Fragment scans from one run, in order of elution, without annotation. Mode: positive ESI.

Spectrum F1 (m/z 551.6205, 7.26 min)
80.947 [69]
149.058 [84]
218.920 [75]
248.936 [88]
284.813 [71]
298.342 [100]
343.230 [67]
380.864 [75]
515.887 [82]
548.327 [73]

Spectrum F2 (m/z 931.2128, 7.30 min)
191.926 [10]
216.921 [19]
299.059 [10]
303.060 [9]
446.118 [13]
512.708 [11]
826.963 [11]
892.244 [10]
929.230 [70]
931.220 [100]

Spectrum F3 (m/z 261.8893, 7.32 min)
178.158 [100]
184.123 [76]
206.114 [89]
206.891 [81]
237.998 [59]
260.162 [65]

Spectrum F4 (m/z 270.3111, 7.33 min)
115.964 [6]
133.017 [6]
146.934 [6]
173.095 [6]
186.233 [4]
270.312 [100]

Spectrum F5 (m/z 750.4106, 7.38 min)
299.023 [11]
361.978 [9]
427.481 [11]
489.184 [9]
596.750 [9]
709.385 [100]
710.373 [36]
710.417 [22]
711.374 [49]
712.377 [17]

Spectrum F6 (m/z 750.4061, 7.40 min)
90.977 [8]
147.120 [10]
184.888 [10]
216.921 [9]
243.854 [8]
693.358 [17]
709.375 [100]
710.382 [37]
711.385 [31]
712.387 [19]

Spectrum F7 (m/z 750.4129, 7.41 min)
90.976 [20]
269.099 [14]
382.087 [12]
656.326 [12]
693.343 [34]
709.383 [100]
710.385 [39]
711.381 [54]
712.373 [18]
713.383 [12]

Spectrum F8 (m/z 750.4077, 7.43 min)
263.009 [7]
315.056 [9]
420.975 [7]
473.139 [9]
693.356 [9]
694.344 [7]
709.384 [100]
710.383 [31]
711.376 [37]
712.385 [18]

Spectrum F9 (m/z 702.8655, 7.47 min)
90.980 [9]
158.964 [31]
226.952 [100]
325.844 [7]
359.879 [12]
360.896 [7]
362.923 [11]
430.922 [41]
498.907 [14]
678.598 [8]

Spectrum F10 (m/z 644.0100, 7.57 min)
155.077 [12]
229.009 [11]
242.908 [13]
294.858 [11]
381.268 [13]
457.655 [11]
524.791 [19]
573.729 [12]
575.205 [14]
644.012 [100]

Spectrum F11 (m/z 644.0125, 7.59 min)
161.872 [7]
214.917 [10]
280.835 [10]
318.792 [8]
500.773 [8]
564.024 [10]
582.574 [9]
589.719 [9]
595.796 [12]
644.014 [100]

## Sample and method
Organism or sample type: Homo sapiens
Instrument: maXis
Preparation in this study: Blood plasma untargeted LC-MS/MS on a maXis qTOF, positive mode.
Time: 030 min after dosing
Clinical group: before antibiotics
Treatment: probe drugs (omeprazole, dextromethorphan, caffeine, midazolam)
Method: LC-MS/MS positive mode maXis
Material: blood plasma
Dataset: INN - Drug Metabolism Blood
